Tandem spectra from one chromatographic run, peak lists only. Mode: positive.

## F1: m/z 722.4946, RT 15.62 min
439.2011 <162>; 495.2668 <971>; 496.2691 <281>; 497.2746 <50>; 551.3292 <999>;
552.3340 <372>; 553.3317 <46>; 607.3907 <739>; 608.3930 <345>; 609.3979 <92>;
663.4532 <398>; 664.4590 <225>; 665.4565 <66>; 685.4376 <292>

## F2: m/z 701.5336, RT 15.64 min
187.0440 <35>; 323.2556 <52>; 401.2083 <48>; 401.2687 <999>; 402.2696 <266>;
403.2686 <38>; 495.2679 <34>; 522.5214 <45>; 599.4954 <46>; 641.5237 <83>;
642.5198 <50>; 698.5359 <58>; 699.5242 <54>; 701.5304 <675>

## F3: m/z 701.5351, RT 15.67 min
125.0223 <21>; 321.2427 <18>; 323.2568 <66>; 324.2586 <16>; 401.2677 <999>;
402.2712 <332>; 403.2744 <41>; 495.2621 <13>; 575.5020 <13>; 599.5004 <28>;
623.5036 <11>; 698.5334 <12>; 699.5087 <14>; 701.5322 <805>

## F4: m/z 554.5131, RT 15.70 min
109.1025 <39>; 119.0856 <71>; 133.0949 <39>; 135.1159 <51>; 147.1152 <44>;
163.1529 <43>; 250.2518 <130>; 251.2596 <35>; 256.2628 <58>; 262.2539 <999>;
263.2537 <204>; 280.2644 <164>; 298.2811 <41>; 325.1701 <41>

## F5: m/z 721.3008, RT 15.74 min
439.2005 <166>; 440.2000 <73>; 495.2653 <999>; 496.2666 <251>; 551.3284 <894>;
552.3314 <337>; 553.3313 <75>; 553.3865 <371>; 554.3898 <157>; 607.3902 <624>;
608.3956 <220>; 611.4534 <45>; 663.4577 <331>; 664.4655 <133>

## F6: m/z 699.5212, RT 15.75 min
125.0213 <43>; 321.2392 <509>; 322.2433 <62>; 355.1755 <19>; 401.1935 <23>;
401.2656 <999>; 402.2689 <243>; 597.4858 <58>; 598.4883 <30>; 639.4987 <25>;
641.5040 <36>; 642.5059 <34>; 697.5109 <45>; 699.5179 <861>

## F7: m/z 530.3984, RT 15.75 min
107.0790 <74>; 137.1009 <92>; 149.0947 <161>; 152.0914 <70>; 164.0847 <388>;
165.0915 <999>; 166.0955 <106>; 205.1232 <111>; 225.0534 <70>; 260.1294 <70>;
265.1090 <160>; 268.0760 <67>; 430.3784 <694>; 431.3986 <173>

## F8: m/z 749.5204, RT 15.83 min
137.0572 <108>; 162.0969 <66>; 277.1804 <146>; 313.2750 <75>; 493.2731 <196>;
494.2858 <91>; 497.2737 <99>; 497.3023 <94>; 498.3166 <109>; 590.4387 <73>;
709.3848 <129>; 710.3722 <89>; 711.3908 <74>; 749.5125 <999>

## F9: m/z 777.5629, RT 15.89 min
331.2708 <75>; 337.2642 <62>; 401.2678 <522>; 402.2724 <121>; 494.2769 <46>;
495.2961 <272>; 496.2906 <107>; 497.3052 <47>; 521.2996 <75>; 521.3237 <72>;
522.3098 <61>; 523.3246 <53>; 775.5364 <999>; 777.5630 <569>

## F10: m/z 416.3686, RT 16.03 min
105.0724 <37>; 119.0848 <60>; 122.0723 <38>; 137.0628 <35>; 149.0952 <49>;
150.0689 <134>; 151.0752 <999>; 152.0787 <110>; 177.0916 <115>; 191.0844 <44>;
191.1086 <296>; 192.1102 <61>; 205.1214 <66>; 416.3674 <190>

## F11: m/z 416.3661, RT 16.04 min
107.0497 <35>; 119.0856 <26>; 123.0796 <37>; 150.0672 <217>; 151.0757 <999>;
152.0808 <172>; 163.1154 <19>; 164.0834 <37>; 176.0818 <19>; 177.0903 <86>;
191.1068 <249>; 192.1087 <54>; 205.1225 <25>; 416.3670 <161>

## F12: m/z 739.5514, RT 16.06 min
133.1007 <57>; 134.9798 <70>; 255.2114 <43>; 278.1773 <40>; 337.2739 <55>;
359.2457 <60>; 461.2897 <396>; 462.2983 <130>; 463.2971 <77>; 629.4733 <64>;
637.5162 <85>; 638.5247 <48>; 737.4888 <49>; 739.5472 <999>

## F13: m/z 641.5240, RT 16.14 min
121.1023 <830>; 147.1283 <485>; 160.1271 <491>; 181.0788 <532>; 190.1637 <502>;
284.7989 <532>; 294.0848 <491>; 321.2399 <999>; 322.2617 <561>; 323.2597 <906>;
365.2652 <684>; 451.2715 <502>; 536.0603 <485>; 626.5179 <549>

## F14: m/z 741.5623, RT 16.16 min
93.0713 <59>; 120.0908 <56>; 123.1156 <59>; 149.0959 <57>; 153.0942 <59>;
167.1433 <57>; 265.1400 <59>; 299.2641 <54>; 317.2434 <54>; 447.2836 <62>;
628.4800 <57>; 738.4713 <59>; 739.5556 <128>; 741.5593 <999>

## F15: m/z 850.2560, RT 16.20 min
167.0578 <136>; 223.0622 <300>; 225.0520 <139>; 285.0153 <304>; 299.0599 <557>;
300.0696 <136>; 355.0710 <999>; 356.0671 <278>; 357.0682 <195>; 359.0243 <505>;
361.0283 <169>; 371.1008 <322>; 429.0940 <251>; 430.0869 <130>

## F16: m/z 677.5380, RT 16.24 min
125.0204 <53>; 321.2449 <98>; 323.2520 <52>; 377.2660 <999>; 378.2679 <198>;
379.2765 <24>; 401.2659 <62>; 403.2875 <24>; 575.5045 <26>; 615.4881 <29>;
617.5047 <28>; 621.4720 <24>; 675.5177 <163>; 677.5309 <728>

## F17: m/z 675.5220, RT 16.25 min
121.0991 <45>; 125.0204 <47>; 277.2562 <95>; 295.2658 <67>; 296.2622 <70>;
321.2383 <231>; 323.2580 <61>; 377.2635 <999>; 378.2638 <100>; 379.2725 <67>;
401.2643 <63>; 672.5189 <102>; 673.5127 <60>; 675.5164 <309>

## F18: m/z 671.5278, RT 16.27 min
113.0607 <235>; 129.0725 <137>; 154.0914 <137>; 277.2542 <999>; 295.2637 <379>;
296.2639 <166>; 309.2410 <205>; 377.2602 <505>; 524.1415 <142>; 611.4891 <154>;
622.0179 <158>; 635.4786 <154>; 669.3375 <159>; 669.4766 <141>

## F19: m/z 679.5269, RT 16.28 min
113.0608 <76>; 181.0844 <65>; 217.1912 <70>; 303.2682 <134>; 321.2474 <109>;
321.2806 <77>; 377.2612 <232>; 378.2734 <204>; 401.2659 <321>; 402.2657 <133>;
403.2802 <198>; 676.5156 <98>; 677.5370 <261>; 679.5247 <999>

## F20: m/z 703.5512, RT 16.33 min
95.0876 <85>; 107.0885 <78>; 115.0749 <79>; 115.9658 <90>; 125.0220 <67>;
174.0690 <59>; 192.0172 <62>; 321.2383 <123>; 403.2804 <999>; 404.2915 <107>;
639.4788 <65>; 701.4205 <81>; 701.5408 <173>; 703.5481 <502>

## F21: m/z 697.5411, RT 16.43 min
109.1037 <91>; 121.0647 <44>; 165.0924 <70>; 195.1013 <45>; 201.1522 <43>;
257.1920 <44>; 317.2513 <67>; 335.2567 <97>; 341.0122 <44>; 381.3064 <44>;
437.0556 <44>; 439.4438 <45>; 571.4758 <50>; 697.5345 <999>

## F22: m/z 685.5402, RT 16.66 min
195.0994 <34>; 321.2458 <49>; 323.2549 <123>; 331.2758 <50>; 337.2026 <36>;
338.1808 <37>; 353.1725 <41>; 385.2733 <113>; 403.2754 <45>; 625.5314 <42>;
626.5220 <59>; 682.5014 <51>; 683.5259 <114>; 685.5369 <999>

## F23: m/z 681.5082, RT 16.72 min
125.0204 <51>; 253.0977 <13>; 299.2308 <16>; 334.1704 <15>; 341.2293 <16>;
401.2052 <40>; 401.2669 <999>; 402.2744 <214>; 403.2119 <14>; 403.2770 <46>;
419.2523 <13>; 579.4713 <31>; 580.4830 <19>; 681.5048 <677>

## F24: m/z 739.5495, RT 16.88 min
93.0696 <48>; 102.9518 <55>; 131.0872 <44>; 175.1496 <47>; 271.0607 <48>;
304.2676 <46>; 307.1852 <78>; 377.2642 <153>; 381.1931 <63>; 459.3235 <51>;
521.3233 <50>; 631.5847 <61>; 679.5242 <69>; 739.5438 <999>

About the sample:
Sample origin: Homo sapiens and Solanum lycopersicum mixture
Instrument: maXis
Preparation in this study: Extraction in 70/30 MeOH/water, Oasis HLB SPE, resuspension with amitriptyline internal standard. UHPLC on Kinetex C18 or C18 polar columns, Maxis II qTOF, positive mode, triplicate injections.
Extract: 70/30 methanol/water, SPE Oasis HLB
Material: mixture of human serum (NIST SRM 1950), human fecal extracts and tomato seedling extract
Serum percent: 0
Project: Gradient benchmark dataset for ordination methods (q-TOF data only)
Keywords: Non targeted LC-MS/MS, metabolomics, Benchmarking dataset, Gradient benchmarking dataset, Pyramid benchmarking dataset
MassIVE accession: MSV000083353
